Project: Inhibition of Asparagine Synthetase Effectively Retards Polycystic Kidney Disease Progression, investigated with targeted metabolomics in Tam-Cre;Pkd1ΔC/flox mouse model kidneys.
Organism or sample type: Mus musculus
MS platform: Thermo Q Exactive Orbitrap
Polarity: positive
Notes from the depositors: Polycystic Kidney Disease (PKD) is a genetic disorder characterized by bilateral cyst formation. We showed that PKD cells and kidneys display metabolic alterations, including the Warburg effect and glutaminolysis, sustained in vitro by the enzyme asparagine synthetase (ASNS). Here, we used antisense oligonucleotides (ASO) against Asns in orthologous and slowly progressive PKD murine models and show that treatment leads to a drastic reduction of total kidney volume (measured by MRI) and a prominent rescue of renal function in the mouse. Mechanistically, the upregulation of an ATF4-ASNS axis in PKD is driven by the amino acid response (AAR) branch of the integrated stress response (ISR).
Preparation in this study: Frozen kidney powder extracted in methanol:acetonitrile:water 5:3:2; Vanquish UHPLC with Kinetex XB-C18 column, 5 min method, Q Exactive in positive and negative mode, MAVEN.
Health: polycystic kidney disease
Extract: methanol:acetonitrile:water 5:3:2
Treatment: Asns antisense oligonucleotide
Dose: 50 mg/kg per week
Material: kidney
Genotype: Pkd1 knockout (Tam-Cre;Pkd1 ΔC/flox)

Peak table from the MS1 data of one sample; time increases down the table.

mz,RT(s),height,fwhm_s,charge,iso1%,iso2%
878.551,110,1.8e5,2,-,-,-
568.854,110,1.8e5,1,-,-,-
343.222,110,1.8e5,1,-,-,-
538.327,110,1.7e5,1,-,-,-
297.144,110,1.6e5,2,-,-,-
798.774,110,1.5e5,2,-,-,-
601.858,110,1.4e5,1,-,-,-
582.354,110,1.3e5,2,-,-,-
798.865,110,1.2e5,3,-,-,-
798.684,110,1.2e5,2,-,-,-
878.450,110,1.2e5,2,2,111,-
175.148,110,1.2e5,1,-,-,-
822.309,110,1.2e5,3,-,-,-
162.055,110,1.1e5,2,-,-,-
191.079,110,1.0e5,1,-,-,-
879.153,110,8.9e4,3,-,-,-
792.172,110,8.6e4,2,-,-,-
319.126,110,8.3e4,2,-,-,-
778.840,110,6.9e4,3,-,-,-
136.062,110,6.6e4,6,-,-,-
153.091,110,6.3e4,14,-,-,-
174.022,110,6.5e5,2,-,-,-
218.211,110,6.4e5,1,-,-,-
213.142,110,5.2e5,2,-,-,-
171.099,110,4.5e5,2,-,-,-
317.189,110,4.0e5,1,-,-,-
385.220,110,4.0e5,3,-,-,-
363.238,110,3.3e5,2,-,-,-
99.014,110,3.3e5,5,-,-,-
225.110,110,2.5e5,1,-,-,-
449.108,110,2.5e5,1,-,-,-
167.107,110,1.8e5,2,-,-,-
447.092,110,1.7e5,1,-,-,-
643.406,110,1.7e5,1,-,-,-
234.116,110,1.7e5,2,-,-,-
90.008,110,1.6e5,2,-,-,-
778.411,110,1.6e5,2,-,-,-
799.139,110,1.6e5,2,-,-,-
508.326,110,1.5e5,1,-,-,-
517.326,110,1.4e5,1,-,-,-
